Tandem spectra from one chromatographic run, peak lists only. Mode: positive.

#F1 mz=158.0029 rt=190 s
m/z	RelativeIntensity %
55.9350	21
78.9974	19
90.9480	4
97.0078	32
106.9921	98
115.9641	10
125.0025	100
128.9506	24
135.9452	13
146.9610	7
153.9555	4

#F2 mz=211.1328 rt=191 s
m/z	RelativeIntensity %
67.0547	38
69.0704	21
79.0546	21
81.0703	96
91.0545	40
93.0703	18
95.0857	20
97.0649	22
105.0701	52
107.0856	22
109.0649	17
119.0856	61
121.1013	28
123.1169	47
133.1013	24
147.1166	100
157.1011	39
175.1112	22

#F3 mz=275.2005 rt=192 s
m/z	RelativeIntensity %
67.0547	32
69.0704	26
79.0546	31
81.0703	76
91.0545	44
93.0703	45
95.0857	50
105.0701	81
107.0490	31
107.0855	54
109.1011	25
119.0855	92
121.1010	28
133.1010	100
145.1012	35
147.1166	61
159.1169	29
275.1999	92

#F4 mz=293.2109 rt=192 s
m/z	RelativeIntensity %
67.0549	60
69.0703	32
79.0546	24
81.0703	100
91.0545	25
93.0701	56
95.0857	47
105.0699	35
107.0859	56
109.0645	43
109.1010	24
119.0856	57
121.1010	36
123.0802	27
133.1013	41
137.0957	31
147.1163	35
275.1990	29

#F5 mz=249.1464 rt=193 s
m/z	RelativeIntensity %
100.9621	6
135.1175	6
147.0805	8
170.9150	8
185.9283	7
188.9254	24
189.0900	6
203.9388	12
208.9442	9
226.9299	6
226.9543	14
227.0868	23
249.1458	100

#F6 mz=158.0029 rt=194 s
m/z	RelativeIntensity %
55.9350	20
74.9380	4
78.9975	19
90.9479	4
97.0079	30
106.9921	99
115.9641	12
117.9596	5
125.0025	100
128.9507	24
135.9451	12
146.9611	7
153.9556	4

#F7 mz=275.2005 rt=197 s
m/z	RelativeIntensity %
67.0548	36
69.0703	26
79.0547	26
81.0703	52
91.0545	40
93.0702	36
95.0857	36
105.0700	75
107.0856	35
119.0856	98
121.1011	27
131.0853	30
133.1010	95
145.1008	42
147.1164	73
149.0956	26
159.1163	29
275.2001	100

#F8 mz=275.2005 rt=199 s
m/z	RelativeIntensity %
55.0548	25
67.0548	36
69.0704	24
79.0547	29
81.0703	48
91.0546	45
93.0702	39
95.0858	36
105.0701	84
107.0858	42
109.1013	22
119.0856	68
121.1012	22
131.0854	22
133.1011	100
145.1011	31
147.1166	58
275.2000	65

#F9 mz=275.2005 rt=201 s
m/z	RelativeIntensity %
67.0548	27
69.0705	19
79.0547	25
81.0703	37
91.0546	42
93.0702	33
95.0858	32
105.0701	70
107.0858	35
119.0856	63
121.1012	21
131.0856	23
133.1011	100
145.1009	32
147.1167	63
159.1166	19
163.1115	20
275.2002	80

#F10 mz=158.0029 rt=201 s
m/z	RelativeIntensity %
55.9350	19
74.9380	5
78.9975	21
88.9688	4
97.0079	32
106.9921	100
115.9641	11
117.9595	5
125.0025	98
128.9507	23
135.9452	12
146.9611	6

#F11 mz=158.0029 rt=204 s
m/z	RelativeIntensity %
55.9351	18
74.9380	4
78.9975	19
97.0079	31
106.9922	100
115.9642	10
117.9596	4
125.0025	94
128.9508	23
135.9452	11
146.9612	6

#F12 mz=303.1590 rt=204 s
m/z	RelativeIntensity %
95.0859	10
97.0650	13
109.1013	29
137.0597	7
137.0960	18
151.0387	83
151.0751	10
151.1116	29
159.0803	27
177.0908	27
179.1065	20
187.0756	7
191.0698	22
201.0908	8
217.0853	9
239.1427	6
285.1480	7
303.1585	100

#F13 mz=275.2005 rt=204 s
m/z	RelativeIntensity %
55.0549	24
67.0548	26
69.0705	29
81.0703	42
91.0547	33
93.0701	41
95.0858	33
105.0700	75
107.0861	33
119.0856	80
121.1016	26
131.0855	23
133.1010	100
145.1015	34
147.1167	80
159.1169	23
173.1325	22
275.2003	74

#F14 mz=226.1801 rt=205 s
m/z	RelativeIntensity %
55.0549	23
57.0705	23
67.0548	26
69.0704	33
81.0703	72
83.0860	76
93.0701	29
95.0858	59
97.0650	16
97.1015	55
100.0759	22
107.0858	49
111.0805	17
121.1012	36
124.1123	16
163.1478	63
180.1744	100
226.1797	34

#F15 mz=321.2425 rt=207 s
m/z	RelativeIntensity %
81.0703	47
95.0858	55
105.0702	53
107.0859	40
119.0855	40
121.1012	36
125.0962	38
131.0857	52
133.1013	51
145.1010	51
147.1167	35
159.1168	32
161.1324	48
173.1326	32
201.1634	54
239.1791	63
267.2104	73
285.2208	100

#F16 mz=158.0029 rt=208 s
m/z	RelativeIntensity %
55.9351	20
74.9380	6
78.9975	20
90.9480	5
97.0079	32
106.9922	99
115.9642	13
117.9595	5
125.0025	100
128.9507	23
135.9453	11
146.9612	6

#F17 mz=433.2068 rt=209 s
m/z	RelativeIntensity %
55.0549	5
83.0496	9
111.0443	24
127.0755	6
155.0702	100
156.0737	4
173.0807	19
217.1069	8

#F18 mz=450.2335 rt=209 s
m/z	RelativeIntensity %
64.0110	14
111.0442	14
155.0701	100
173.0807	26
217.1067	17
389.1775	5

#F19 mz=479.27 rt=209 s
m/z	RelativeIntensity %
64.0664	14
64.0692	100
155.0705	30
179.8406	8
379.3563	6
382.1455	8

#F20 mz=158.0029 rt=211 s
m/z	RelativeIntensity %
55.9351	19
74.9381	5
78.9975	20
90.9481	4
97.0079	31
106.9922	100
115.9642	12
117.9596	5
125.0025	99
128.9507	22
135.9453	11
146.9611	6

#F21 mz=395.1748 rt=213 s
m/z	RelativeIntensity %
98.0967	100
182.1539	16
311.1164	53

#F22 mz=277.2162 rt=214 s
m/z	RelativeIntensity %
55.0549	28
67.0548	60
69.0705	37
71.0861	31
79.0547	52
81.0703	76
93.0702	100
95.0858	53
107.0857	73
109.1014	35
111.0805	30
119.0855	28
121.1013	49
133.1009	35
135.1166	55
147.1166	31
149.1323	31
277.2153	58

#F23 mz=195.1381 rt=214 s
m/z	RelativeIntensity %
67.0548	61
79.0547	32
81.0703	100
90.9481	34
91.0546	29
93.0702	75
95.0858	48
107.0857	41
118.9249	48
133.1011	50
135.1167	70
136.9353	28
149.1325	30
159.1167	28
166.9951	42
177.1271	25
185.0059	38
195.1378	30

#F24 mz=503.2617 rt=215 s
m/z	RelativeIntensity %
185.0420	1
473.2504	15
474.2552	2
503.2609	100

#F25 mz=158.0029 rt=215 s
m/z	RelativeIntensity %
55.9351	19
74.9381	5
78.9975	19
90.9480	4
97.0079	31
106.9922	100
115.9642	13
117.9596	6
125.0026	98
128.9508	21
135.9453	10
146.9612	6

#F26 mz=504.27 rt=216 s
m/z	RelativeIntensity %
159.1169	4
185.0422	3
187.1484	2
203.0524	2
384.1397	1
473.2504	29
474.2552	16
504.2646	100

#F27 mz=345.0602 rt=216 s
m/z	RelativeIntensity %
285.0389	12
313.0338	100
314.0394	11
315.0130	10
329.0291	7
330.0365	95
331.0393	7
345.0598	72

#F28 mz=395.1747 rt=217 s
m/z	RelativeIntensity %
98.0967	100
182.1538	17
311.1165	53

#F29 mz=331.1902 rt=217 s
m/z	RelativeIntensity %
109.1014	11
125.0956	16
135.0805	16
163.0751	100
163.1119	9
177.0909	19
189.0915	10
203.1066	4
271.1686	4
313.1786	8
331.1872	9

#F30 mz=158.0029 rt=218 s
m/z	RelativeIntensity %
55.9350	19
74.9380	5
78.9975	20
90.9480	5
97.0079	31
106.9921	100
107.9505	4
115.9641	13
117.9596	5
125.0025	100
128.9507	21
135.9451	11
146.9610	5

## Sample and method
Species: Euphorbiaceae
Mass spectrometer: Q-Exactive Plus
Preparation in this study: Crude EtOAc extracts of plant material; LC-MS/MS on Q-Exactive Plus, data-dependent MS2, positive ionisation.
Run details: setting: New Caledonia; material: plant crude extract; extract: ethyl acetate; method: Q-Exactive Plus, ddMS2, positive mode
Data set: New Caledonian Euphorbiaceae part2
Accession: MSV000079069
